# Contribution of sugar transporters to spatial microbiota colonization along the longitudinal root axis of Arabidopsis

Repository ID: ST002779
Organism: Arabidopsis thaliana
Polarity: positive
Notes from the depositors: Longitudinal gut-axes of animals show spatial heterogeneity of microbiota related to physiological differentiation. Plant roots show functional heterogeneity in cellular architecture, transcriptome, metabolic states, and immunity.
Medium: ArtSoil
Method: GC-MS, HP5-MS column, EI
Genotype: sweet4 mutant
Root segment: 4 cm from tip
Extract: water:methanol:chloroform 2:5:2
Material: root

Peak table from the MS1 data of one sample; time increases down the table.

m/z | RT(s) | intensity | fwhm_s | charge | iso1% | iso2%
193.1 | 482 | 4.3e3 | 1 | 1 | 21 | 10
105.0 | 482 | 3.5e3 | 2 | - | - | -
98.0 | 484 | 2.2e3 | 2 | - | - | -
227.1 | 485 | 4.2e3 | 1 | - | - | -
228.0 | 485 | 1.3e3 | 1 | - | - | -
217.0 | 485 | 1.9e3 | 1 | 1 | 20 | -
211.0 | 486 | 2.2e3 | 1 | - | - | -
180.0 | 489 | 4.4e3 | 1 | - | - | -
321.9 | 489 | 1.6e3 | 2 | 1 | 30 | -
224.0 | 489 | 1.3e3 | 1 | 1 | 24 | -
82.0 | 489 | 1.3e3 | 2 | - | - | -
379.0 | 489 | 2.4e3 | 1 | 1 | 30 | -
250.9 | 489 | 2.3e3 | 1 | 1 | 28 | -
192.9 | 489 | 1.9e3 | 2 | 1 | 19 | 20
285.0 | 489 | 1.6e3 | 1 | - | - | -
207.0 | 490 | 1.2e4 | 2 | 1 | 24 | 16
265.0 | 490 | 9.6e3 | 1 | 1 | 29 | 25
248.9 | 490 | 5.5e3 | 2 | 1 | 26 | -
204.9 | 490 | 2.0e3 | 2 | - | - | -
74.0 | 490 | 9.3e3 | 3 | - | - | -
132.0 | 490 | 5.1e3 | 2 | - | - | -
146.1 | 490 | 9.7e3 | 1 | - | - | -
100.0 | 490 | 7.3e3 | 2 | - | - | -
87.0 | 490 | 6.1e3 | 2 | - | - | -
186.1 | 490 | 4.5e3 | 2 | 1 | 19 | 20
204.0 | 490 | 3.1e3 | 2 | - | - | -
64.0 | 490 | 3.0e3 | 2 | - | - | -
114.0 | 490 | 2.3e3 | 2 | - | - | -
155.0 | 490 | 2.1e3 | 2 | - | - | -
141.0 | 490 | 1.3e3 | 2 | - | - | -
233.0 | 490 | 1.3e3 | 1 | 1 | 18 | -
157.0 | 490 | 2.3e3 | 1 | - | - | -
174.1 | 491 | 9.1e3 | 1 | - | - | -
144.9 | 491 | 1.6e3 | 1 | - | - | -
96.0 | 492 | 2.4e3 | 4 | - | - | -
209.0 | 492 | 1.9e3 | 2 | 1 | 23 | -
221.1 | 493 | 2.3e3 | 1 | 1 | 26 | 15
157.0 | 494 | 1.4e3 | 1 | - | - | -
144.0 | 495 | 1.8e3 | 2 | - | - | -
248.0 | 495 | 2.6e3 | 2 | 1 | 27 | -
106.0 | 496 | 8.0e3 | 2 | - | - | -
145.0 | 496 | 2.9e3 | 2 | - | - | -
102.0 | 496 | 1.7e3 | 2 | - | - | -
103.1 | 496 | 1.2e4 | 2 | - | - | -
101.0 | 496 | 8.5e3 | 1 | - | - | -
88.0 | 496 | 4.7e3 | 2 | - | - | -
191.1 | 496 | 4.7e3 | 2 | 1 | 21 | -
66.9 | 496 | 2.6e3 | 12 | - | - | -
104.0 | 496 | 2.0e3 | 2 | - | - | -
235.0 | 496 | 1.7e3 | 1 | 1 | 19 | -
100.0 | 497 | 6.8e3 | 2 | - | - | -
89.0 | 497 | 4.3e3 | 2 | - | - | -
115.0 | 497 | 4.0e3 | 2 | - | - | -
95.0 | 497 | 3.0e3 | 2 | - | - | -
205.1 | 497 | 2.6e3 | 1 | 1 | 25 | -
217.0 | 497 | 1.3e3 | 1 | - | - | -
89.4 | 499 | 2.4e3 | 2 | - | - | -
193.0 | 499 | 1.7e3 | 2 | - | - | -
194.0 | 499 | 6.8e3 | 1 | 1 | 21 | 9
228.0 | 499 | 2.1e3 | 1 | - | - | -
210.9 | 499 | 2.8e3 | 1 | - | - | -
227.0 | 499 | 2.6e3 | 2 | - | - | -
336.0 | 500 | 1.0e4 | 1 | 1 | 17 | 8
241.0 | 500 | 5.2e3 | 1 | - | - | -
242.0 | 500 | 3.3e3 | 2 | - | - | -
225.0 | 500 | 2.0e3 | 2 | - | - | -
144.0 | 502 | 2.1e3 | 2 | - | - | -
217.0 | 502 | 2.4e3 | 1 | 1 | 23 | 20
114.0 | 504 | 1.5e3 | 1 | - | - | -
209.0 | 505 | 1.8e3 | 2 | 1 | 22 | -
65.0 | 505 | 6.1e3 | 2 | - | - | -
115.0 | 505 | 4.7e3 | 2 | - | - | -
119.0 | 505 | 4.2e3 | 2 | - | - | -
104.0 | 505 | 1.4e3 | 3 | - | - | -
91.0 | 505 | 8.5e3 | 2 | 1 | 13 | -
80.0 | 505 | 5.7e3 | 2 | - | - | -
105.0 | 505 | 4.2e3 | 2 | - | - | -
64.0 | 505 | 3.6e3 | 2 | - | - | -
128.0 | 505 | 2.9e3 | 2 | - | - | -
129.1 | 505 | 2.8e3 | 2 | - | - | -
159.0 | 505 | 2.4e3 | 2 | - | - | -
145.0 | 505 | 2.1e3 | 1 | - | - | -
113.0 | 506 | 3.4e3 | 2 | - | - | -
141.0 | 507 | 1.8e3 | 3 | - | - | -
85.1 | 507 | 8.6e3 | 2 | - | - | -
71.1 | 507 | 6.7e3 | 2 | - | - | -
116.0 | 507 | 5.0e3 | 2 | - | - | -
84.1 | 507 | 2.7e3 | 2 | - | - | -
99.1 | 507 | 2.5e3 | 2 | - | - | -
146.1 | 507 | 3.1e3 | 2 | - | - | -
132.0 | 507 | 1.0e4 | 2 | - | - | -
61.0 | 507 | 2.4e3 | 2 | - | - | -
173.0 | 507 | 1.3e3 | 2 | - | - | -
129.0 | 507 | 6.0e3 | 2 | - | - | -
145.0 | 507 | 3.5e3 | 1 | - | - | -
66.9 | 507 | 2.6e3 | 5 | - | - | -
157.1 | 507 | 2.3e3 | 2 | - | - | -
109.0 | 507 | 1.6e3 | 2 | - | - | -
228.0 | 509 | 5.9e3 | 1 | 1 | 19 | 9
70.0 | 509 | 4.7e3 | 2 | - | - | -
